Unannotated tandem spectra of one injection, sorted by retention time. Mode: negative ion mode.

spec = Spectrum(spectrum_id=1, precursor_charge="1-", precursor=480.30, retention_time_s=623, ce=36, mzs=[139.04,224.06,255.23,256.23,257.23,272.98,380.96,440.97,463.40], intensities=[22.0,8.4,100.0,20.4,3.4,3.4,3.5,4.0,3.6])

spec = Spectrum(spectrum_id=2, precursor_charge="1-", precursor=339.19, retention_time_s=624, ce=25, mzs=[119.05,183.01,184.01,185.00,199.80,236.99,290.98,339.11,339.14,339.19], intensities=[4.9,40.3,16.4,9.8,4.7,6.5,4.3,3.1,8.8,100.0])

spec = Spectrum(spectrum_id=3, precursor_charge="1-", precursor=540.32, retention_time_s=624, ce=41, mzs=[168.04,224.07,242.07,255.23,256.20,256.23,297.22,298.24,449.39,505.42], intensities=[8.1,10.9,3.6,100.0,3.2,20.8,3.1,3.5,4.3,3.7])

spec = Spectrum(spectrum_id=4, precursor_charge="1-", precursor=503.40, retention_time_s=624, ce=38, mzs=[167.10,224.07,279.23,281.24,441.40,459.41,485.39,486.39,487.40,503.40], intensities=[13.7,16.5,100.0,60.9,32.0,12.5,59.0,12.6,14.7,20.8])

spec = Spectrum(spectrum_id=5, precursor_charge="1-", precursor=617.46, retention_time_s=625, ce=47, mzs=[165.08,171.09,193.08,305.20,313.23,317.20,319.22,335.22,617.41,617.46], intensities=[18.9,15.1,26.1,15.0,19.5,29.2,21.6,19.7,20.7,100.0])

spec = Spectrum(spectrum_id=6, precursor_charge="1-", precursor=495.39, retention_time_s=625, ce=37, mzs=[169.16,171.10,197.15,215.16,253.22,271.22,279.22,297.20,297.24,495.39], intensities=[96.6,43.4,100.0,83.1,37.1,39.3,73.5,41.6,75.9,33.0])

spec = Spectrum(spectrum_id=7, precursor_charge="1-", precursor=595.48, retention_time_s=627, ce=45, mzs=[279.23,280.23,281.24,297.24,298.24,313.23,315.25,559.46,577.47,595.48], intensities=[100.0,21.7,27.7,54.6,18.7,20.3,71.6,19.7,37.3,34.7])

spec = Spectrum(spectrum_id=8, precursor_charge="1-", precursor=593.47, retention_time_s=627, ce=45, mzs=[171.10,279.23,280.23,281.24,297.24,298.24,313.23,315.25,575.46,577.47], intensities=[18.6,89.8,23.4,19.6,78.4,24.8,32.5,100.0,19.8,37.3])

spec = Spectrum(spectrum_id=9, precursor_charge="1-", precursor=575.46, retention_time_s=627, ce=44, mzs=[171.10,223.13,277.21,279.23,295.22,297.24,303.23,557.45,559.46,575.45], intensities=[36.8,45.7,70.0,71.1,41.9,100.0,47.3,82.6,70.0,57.9])

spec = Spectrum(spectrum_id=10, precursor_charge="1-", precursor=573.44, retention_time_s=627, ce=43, mzs=[125.09,155.10,171.10,277.21,279.22,295.22,297.24,513.46,557.45,558.45], intensities=[29.8,35.4,61.9,100.0,75.5,71.5,63.0,40.5,60.9,32.8])

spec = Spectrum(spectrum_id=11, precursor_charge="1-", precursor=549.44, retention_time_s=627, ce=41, mzs=[113.09,225.22,253.21,271.22,279.22,295.21,297.24,507.47,508.46,533.45], intensities=[45.9,62.4,45.5,100.0,48.6,56.2,46.3,54.5,41.6,85.8])

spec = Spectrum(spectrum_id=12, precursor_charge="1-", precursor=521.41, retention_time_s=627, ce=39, mzs=[143.07,225.21,249.18,253.21,265.25,267.19,269.21,271.22,391.31,459.40], intensities=[77.9,37.2,58.9,43.6,30.5,60.5,31.9,100.0,26.8,30.7])

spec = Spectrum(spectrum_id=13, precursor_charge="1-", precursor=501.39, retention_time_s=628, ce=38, mzs=[221.15,224.06,227.20,279.23,441.40,483.37,485.39,486.39,487.38,487.40], intensities=[34.4,23.3,27.1,100.0,20.9,26.5,76.5,30.3,17.2,20.6])

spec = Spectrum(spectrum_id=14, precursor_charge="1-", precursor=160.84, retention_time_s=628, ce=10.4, mzs=[104.19,115.00,116.92,118.02,119.00,140.99,142.98,160.84], intensities=[9.0,10.7,12.5,58.7,5.3,19.9,44.8,100.0])

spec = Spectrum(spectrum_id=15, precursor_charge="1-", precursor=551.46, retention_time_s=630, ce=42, mzs=[279.19,279.23,280.23,489.46,507.47,508.47,533.41,533.45,534.45,551.46], intensities=[11.9,100.0,19.6,18.8,25.9,13.1,11.1,32.4,9.3,12.7])

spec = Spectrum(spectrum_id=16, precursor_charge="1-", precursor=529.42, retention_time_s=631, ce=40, mzs=[152.99,168.04,224.06,255.23,256.23,511.41,513.42,514.42], intensities=[3.4,4.8,10.7,100.0,10.6,6.4,3.6,4.3])

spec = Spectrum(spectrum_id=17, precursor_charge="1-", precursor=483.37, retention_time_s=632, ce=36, mzs=[139.04,140.04,202.98,266.98,292.98,320.97,328.99,340.98,467.35,483.38], intensities=[49.5,3.4,3.7,4.5,3.4,3.1,4.0,3.4,4.4,100.0])

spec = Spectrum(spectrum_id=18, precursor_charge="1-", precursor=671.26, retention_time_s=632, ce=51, mzs=[125.87,140.01,193.00,209.00,324.98,366.97,543.48,544.45,559.47,615.45], intensities=[100.0,57.9,50.5,54.0,64.3,69.1,49.4,82.1,53.6,99.8])

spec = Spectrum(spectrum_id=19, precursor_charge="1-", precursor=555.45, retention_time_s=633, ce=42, mzs=[168.04,224.06,279.22,280.23,281.24,283.26,463.41,481.42,495.44,539.43], intensities=[13.6,21.4,48.6,22.7,94.9,100.0,24.5,14.9,16.0,24.0])

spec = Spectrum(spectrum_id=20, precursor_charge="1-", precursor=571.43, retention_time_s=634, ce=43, mzs=[125.09,171.10,277.21,279.23,295.22,296.22,297.23,511.44,555.43,557.45], intensities=[18.3,15.1,36.9,38.1,100.0,17.5,27.1,11.4,17.1,28.5])

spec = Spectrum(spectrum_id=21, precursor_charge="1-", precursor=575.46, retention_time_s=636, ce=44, mzs=[251.23,277.21,279.23,295.22,297.23,298.23,515.47,557.44,559.46,560.47], intensities=[35.9,46.7,100.0,55.9,91.6,23.0,27.7,43.7,61.2,26.5])

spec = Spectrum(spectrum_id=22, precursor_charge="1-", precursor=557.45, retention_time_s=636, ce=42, mzs=[224.07,281.24,283.26,284.26,495.44,497.46,539.44,540.44,541.45,542.45], intensities=[11.5,18.8,100.0,14.8,21.0,15.7,15.2,17.0,18.2,10.4])

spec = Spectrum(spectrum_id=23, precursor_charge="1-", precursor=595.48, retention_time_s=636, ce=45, mzs=[251.23,279.23,297.23,298.24,313.23,315.24,316.25,577.47,578.48,595.48], intensities=[26.3,86.3,55.0,29.9,25.5,100.0,29.0,44.9,33.8,49.1])

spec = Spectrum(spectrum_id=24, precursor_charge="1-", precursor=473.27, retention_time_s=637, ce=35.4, mzs=[189.13,192.98,205.15,206.16,251.04,267.11,270.98,279.22,457.24,473.27], intensities=[1.6,1.8,15.8,5.6,1.9,2.8,1.5,2.0,3.1,100.0])

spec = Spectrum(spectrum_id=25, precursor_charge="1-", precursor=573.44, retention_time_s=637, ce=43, mzs=[171.10,249.21,277.21,278.21,279.23,293.20,295.22,297.24,557.44,559.47], intensities=[33.2,19.3,50.0,21.9,54.3,19.4,100.0,52.5,35.0,24.3])

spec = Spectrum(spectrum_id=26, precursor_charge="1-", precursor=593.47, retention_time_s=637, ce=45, mzs=[164.83,171.10,251.23,279.23,280.23,297.24,313.23,315.25,575.46,577.47], intensities=[24.8,20.4,20.2,62.5,27.8,100.0,26.8,76.5,19.3,36.8])

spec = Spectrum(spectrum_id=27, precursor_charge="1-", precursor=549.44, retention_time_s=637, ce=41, mzs=[225.21,253.21,271.22,279.22,295.22,297.23,507.47,508.47,533.45,534.45], intensities=[61.7,61.7,64.6,60.6,100.0,50.6,95.7,36.2,63.8,45.3])

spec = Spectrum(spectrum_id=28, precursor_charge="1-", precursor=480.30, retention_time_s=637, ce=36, mzs=[139.03,152.99,168.04,224.06,255.23,256.23,272.99,283.25,463.40], intensities=[6.2,6.3,5.4,8.4,100.0,19.0,3.3,3.4,3.2])

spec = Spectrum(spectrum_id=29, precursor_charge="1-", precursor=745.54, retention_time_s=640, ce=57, mzs=[168.04], intensities=[100.0])

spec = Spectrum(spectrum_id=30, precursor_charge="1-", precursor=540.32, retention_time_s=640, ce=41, mzs=[152.99,168.04,224.06,255.23,256.23], intensities=[5.4,3.3,7.2,100.0,18.6])

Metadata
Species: Homo sapiens
Acquired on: Agilent 6550 QTOF
This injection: method: RPLC negative mode; material: follicular fluid; sample source: Follicular fluid; fertility status: Control
Data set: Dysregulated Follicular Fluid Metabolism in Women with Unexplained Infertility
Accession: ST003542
